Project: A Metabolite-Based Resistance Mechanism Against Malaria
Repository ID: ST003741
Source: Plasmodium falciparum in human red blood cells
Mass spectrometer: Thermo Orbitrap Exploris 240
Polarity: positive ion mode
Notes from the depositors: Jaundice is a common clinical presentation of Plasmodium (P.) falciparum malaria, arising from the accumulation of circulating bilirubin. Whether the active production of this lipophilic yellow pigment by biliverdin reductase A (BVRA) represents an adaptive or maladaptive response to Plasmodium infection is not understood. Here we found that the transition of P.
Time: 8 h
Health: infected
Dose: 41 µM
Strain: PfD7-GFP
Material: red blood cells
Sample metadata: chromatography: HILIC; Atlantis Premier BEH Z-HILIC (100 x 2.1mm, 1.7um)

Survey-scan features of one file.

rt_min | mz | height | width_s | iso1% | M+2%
15.27 | 98.9678 | 7.0e4 | 13 | - | -
15.28 | 802.4717 | 2.1e5 | 6 | - | -
15.28 | 887.4673 | 1.6e5 | 28 | - | -
15.28 | 837.5540 | 1.4e5 | 13 | - | -
15.28 | 794.3136 | 1.2e5 | 12 | - | -
15.30 | 794.6835 | 2.4e5 | 6 | - | -
15.30 | 892.3518 | 1.7e5 | 28 | - | -
15.30 | 795.3675 | 1.5e5 | 11 | - | -
15.30 | 885.5760 | 1.4e5 | 13 | - | -
15.30 | 847.8855 | 1.2e5 | 7 | - | -
15.30 | 894.2924 | 1.1e5 | 9 | - | -
15.30 | 756.6006 | 1.1e5 | 16 | - | -
15.30 | 887.5839 | 8.8e4 | 6 | - | -
15.30 | 792.8936 | 7.6e4 | 9 | - | -
15.31 | 405.0085 | 3.9e5 | 8 | - | -
15.31 | 794.7355 | 3.4e5 | 9 | - | -
15.31 | 892.4093 | 2.3e5 | 4 | - | -
15.31 | 843.2185 | 1.8e5 | 13 | - | -
15.31 | 882.4643 | 1.7e5 | 7 | - | -
15.31 | 805.4761 | 1.7e5 | 24 | - | -
15.31 | 888.5272 | 1.3e5 | 8 | - | -
15.31 | 755.1986 | 1.1e5 | 6 | - | -
15.31 | 887.8221 | 1.0e5 | 9 | - | -
15.31 | 756.6996 | 9.6e4 | 8 | - | -
15.33 | 723.3346 | 2.4e5 | 6 | - | -
15.33 | 896.6422 | 2.1e5 | 27 | - | -
15.33 | 589.0430 | 2.1e5 | 9 | - | -
15.33 | 892.8199 | 1.8e5 | 18 | - | -
15.33 | 422.0351 | 1.6e5 | 7 | - | -
15.33 | 754.2984 | 1.5e5 | 6 | - | -
15.33 | 793.2072 | 9.3e4 | 25 | - | -
15.35 | 888.0556 | 2.1e5 | 16 | 53 | -
15.35 | 837.8864 | 1.9e5 | 22 | 109 | -
15.35 | 896.7608 | 1.9e5 | 15 | - | -
15.35 | 838.6641 | 1.8e5 | 23 | - | -
15.35 | 759.9978 | 1.6e5 | 12 | - | -
15.35 | 756.6504 | 1.5e5 | 11 | - | -
15.35 | 754.9488 | 1.3e5 | 5 | - | -
15.35 | 887.8800 | 1.2e5 | 16 | - | -
15.35 | 839.3313 | 9.7e4 | 8 | - | -
15.35 | 796.6317 | 9.2e4 | 4 | - | -
15.35 | 858.3927 | 7.8e4 | 6 | - | -
15.36 | 837.2231 | 2.1e5 | 9 | - | -
15.36 | 756.4501 | 2.1e5 | 32 | - | -
15.36 | 846.9967 | 2.0e5 | 17 | - | -
15.36 | 885.5208 | 1.9e5 | 6 | - | -
15.36 | 756.5497 | 1.9e5 | 24 | - | -
15.36 | 850.1101 | 1.6e5 | 32 | - | -
15.36 | 885.4658 | 1.6e5 | 20 | - | -
15.36 | 794.3670 | 1.5e5 | 5 | - | -
15.36 | 803.4700 | 1.3e5 | 6 | - | -
15.38 | 797.8417 | 2.5e5 | 16 | - | -
15.38 | 896.7026 | 1.6e5 | 14 | - | -
15.38 | 798.7885 | 1.5e5 | 19 | - | -
15.38 | 882.5215 | 1.0e5 | 15 | - | -
15.39 | 892.8785 | 2.4e5 | 23 | - | -
15.39 | 795.5254 | 2.0e5 | 13 | - | -
15.39 | 840.1087 | 1.8e5 | 5 | - | -
15.39 | 797.6832 | 1.7e5 | 5 | - | -
15.39 | 839.3874 | 1.7e5 | 6 | - | -
15.39 | 797.7889 | 1.7e5 | 29 | - | -
15.39 | 892.5259 | 1.7e5 | 9 | - | -
15.39 | 758.0006 | 1.7e5 | 15 | - | -
15.39 | 839.4419 | 1.7e5 | 6 | - | -
15.39 | 800.4190 | 1.5e5 | 16 | - | -
15.39 | 186.9805 | 1.5e5 | 140 | - | -
15.39 | 779.3344 | 1.3e5 | 8 | - | -
15.41 | 758.3495 | 2.4e5 | 12 | - | -
15.41 | 846.6609 | 2.3e5 | 6 | - | -
15.41 | 887.2322 | 2.0e5 | 7 | - | -
15.41 | 892.2341 | 1.8e5 | 20 | - | -
15.41 | 846.7735 | 1.8e5 | 15 | - | -
15.41 | 888.9979 | 1.5e5 | 17 | - | -
15.41 | 759.0490 | 1.5e5 | 7 | - | -
15.41 | 886.2303 | 1.3e5 | 10 | - | -
15.41 | 887.7604 | 1.2e5 | 9 | - | -
15.41 | 793.7870 | 1.2e5 | 6 | - | -
15.41 | 795.1543 | 1.1e5 | 5 | - | -
15.42 | 885.6300 | 2.4e5 | 13 | - | -
15.42 | 805.7403 | 2.2e5 | 8 | - | -
15.42 | 799.7353 | 1.9e5 | 9 | - | -
15.42 | 836.9968 | 1.9e5 | 17 | - | -
15.42 | 721.5733 | 1.8e5 | 17 | - | -
15.42 | 793.1561 | 1.7e5 | 9 | - | -
15.42 | 798.5262 | 1.7e5 | 33 | - | -
15.42 | 793.3126 | 1.5e5 | 12 | - | -
15.42 | 813.2143 | 1.3e5 | 7 | - | -
15.42 | 837.7751 | 1.3e5 | 7 | - | -
15.44 | 842.9988 | 1.8e5 | 8 | - | -
15.44 | 889.1150 | 1.3e5 | 16 | - | -
15.44 | 762.2992 | 1.0e5 | 9 | - | -
15.45 | 797.5792 | 2.2e5 | 39 | - | -
15.45 | 839.2218 | 1.9e5 | 15 | - | -
15.45 | 758.1992 | 1.8e5 | 11 | - | -
15.45 | 847.0525 | 1.7e5 | 14 | - | -
15.45 | 846.4923 | 1.5e5 | 10 | - | -
15.45 | 144.9565 | 1.2e5 | 50 | - | -
15.45 | 758.4503 | 1.2e5 | 15 | - | -
15.47 | 757.6009 | 5.0e5 | 6 | - | -
15.47 | 721.4773 | 2.5e5 | 14 | - | -
15.47 | 721.5257 | 2.2e5 | 22 | - | -
15.47 | 756.4003 | 2.1e5 | 19 | - | -
15.47 | 839.8322 | 2.0e5 | 8 | - | -
15.47 | 723.2389 | 2.0e5 | 17 | - | -
15.47 | 796.5792 | 1.7e5 | 9 | - | -
15.47 | 799.8914 | 1.6e5 | 7 | - | -
15.47 | 843.0543 | 1.4e5 | 21 | - | -
15.47 | 765.3527 | 1.3e5 | 10 | - | -
15.47 | 839.9417 | 1.3e5 | 16 | - | -
15.47 | 754.4479 | 9.5e4 | 7 | - | -
15.47 | 882.6866 | 8.9e4 | 8 | - | -
15.48 | 756.4994 | 2.6e5 | 15 | - | -
15.48 | 76.0391 | 2.4e5 | 469 | - | -
15.48 | 805.6875 | 2.1e5 | 12 | - | -
15.48 | 885.5744 | 1.5e5 | 14 | - | -
15.48 | 794.5237 | 1.4e5 | 7 | - | -
15.50 | 797.7364 | 1.8e5 | 10 | - | -
15.50 | 887.4663 | 1.6e5 | 12 | - | -
15.50 | 760.0475 | 1.3e5 | 10 | - | -
15.50 | 795.6298 | 1.2e5 | 15 | - | -
15.51 | 800.2069 | 2.7e5 | 7 | - | -
15.51 | 798.7369 | 1.6e5 | 10 | - | -
15.51 | 801.5764 | 1.5e5 | 8 | - | -
15.51 | 759.7520 | 1.1e5 | 8 | - | -
15.53 | 838.3854 | 2.5e5 | 9 | - | -
15.53 | 887.2907 | 2.5e5 | 6 | - | -
15.53 | 795.4194 | 2.2e5 | 34 | - | -
15.53 | 892.4702 | 2.0e5 | 5 | - | -
15.53 | 793.3666 | 8.8e4 | 9 | - | -
15.54 | 800.1557 | 2.8e5 | 10 | - | -
15.54 | 64.0156 | 2.7e5 | 118 | - | -
15.54 | 844.8301 | 2.3e5 | 18 | - | -
15.54 | 887.9390 | 2.1e5 | 16 | - | -
15.54 | 758.3997 | 1.9e5 | 6 | - | -
15.54 | 893.7003 | 1.6e5 | 10 | - | -
15.56 | 805.6351 | 2.4e5 | 6 | - | -
15.56 | 802.3126 | 1.6e5 | 22 | - | -
15.56 | 845.0536 | 1.2e5 | 17 | 134 | -
15.57 | 794.4715 | 2.2e5 | 13 | - | -
15.57 | 758.1010 | 2.2e5 | 8 | - | -
15.57 | 794.5773 | 2.1e5 | 19 | - | -
15.57 | 896.8774 | 1.6e5 | 10 | - | -
15.59 | 185.9829 | 4.9e5 | 115 | - | -
15.59 | 844.1092 | 2.6e5 | 26 | - | -
15.59 | 838.6631 | 2.2e5 | 12 | - | -
15.59 | 840.0548 | 2.0e5 | 26 | - | -
15.59 | 842.9439 | 1.8e5 | 13 | - | -
15.59 | 813.2680 | 1.5e5 | 6 | - | -
15.59 | 857.7684 | 1.1e5 | 20 | - | -
15.61 | 887.4069 | 1.8e5 | 13 | - | -
15.61 | 888.4095 | 1.8e5 | 6 | - | -
15.61 | 845.9968 | 1.7e5 | 17 | - | -
15.61 | 839.8329 | 1.5e5 | 11 | - | -
15.61 | 837.2168 | 1.4e5 | 10 | - | -
15.62 | 779.6997 | 3.0e5 | 26 | - | -
15.62 | 837.4411 | 2.1e5 | 15 | - | -
15.62 | 796.5778 | 2.1e5 | 6 | - | -
15.62 | 888.4674 | 2.1e5 | 11 | - | -
15.62 | 844.7749 | 2.0e5 | 18 | - | -
15.62 | 813.1097 | 1.6e5 | 12 | - | -
15.62 | 60.0442 | 1.3e5 | 204 | - | -
15.62 | 88.5854 | 8.5e4 | 17 | - | -
15.64 | 892.0566 | 3.1e5 | 6 | - | -
15.64 | 892.9971 | 2.7e5 | 14 | - | -
15.64 | 798.5258 | 2.6e5 | 16 | - | -
15.64 | 896.4674 | 2.5e5 | 8 | - | -
15.64 | 723.4313 | 2.2e5 | 16 | - | -
15.64 | 837.3847 | 2.2e5 | 6 | - | -
15.64 | 850.1121 | 2.1e5 | 14 | - | -
15.64 | 887.5237 | 2.0e5 | 19 | - | -
15.64 | 858.2793 | 1.3e5 | 8 | - | -
15.64 | 836.1602 | 1.0e5 | 6 | - | -
15.65 | 798.0524 | 4.1e5 | 11 | - | -
15.65 | 321.6996 | 2.7e5 | 8 | - | -
15.65 | 799.9967 | 2.6e5 | 21 | - | -
15.65 | 798.4727 | 2.2e5 | 11 | - | -
15.65 | 837.3299 | 2.0e5 | 18 | 107 | -
15.65 | 896.7024 | 1.9e5 | 10 | - | -
15.65 | 795.2619 | 1.9e5 | 9 | - | -
15.65 | 723.4780 | 1.6e5 | 4 | - | -
15.65 | 755.0488 | 1.5e5 | 10 | - | -
15.67 | 298.1867 | 2.9e5 | 7 | - | -
15.67 | 836.9415 | 2.2e5 | 9 | - | -
15.67 | 800.2606 | 2.2e5 | 15 | - | -
15.67 | 838.4394 | 2.0e5 | 8 | - | -
15.67 | 758.5503 | 2.0e5 | 10 | - | -
15.67 | 886.4088 | 1.9e5 | 20 | - | -
15.67 | 847.1084 | 1.6e5 | 5 | - | -
15.67 | 882.6872 | 1.6e5 | 9 | - | -
15.68 | 759.5514 | 4.3e5 | 7 | - | -
15.68 | 839.6640 | 2.6e5 | 6 | - | -
15.68 | 836.4990 | 1.9e5 | 6 | - | -
15.68 | 844.8864 | 1.7e5 | 21 | - | -
15.68 | 755.1981 | 1.6e5 | 6 | - | -
15.68 | 760.1497 | 1.6e5 | 7 | - | -
15.68 | 760.4989 | 1.5e5 | 8 | - | -
15.68 | 845.7190 | 1.2e5 | 6 | - | -
15.70 | 846.8285 | 3.7e5 | 4 | - | -
15.70 | 723.2875 | 3.7e5 | 13 | - | -
15.70 | 850.1678 | 2.5e5 | 7 | - | -
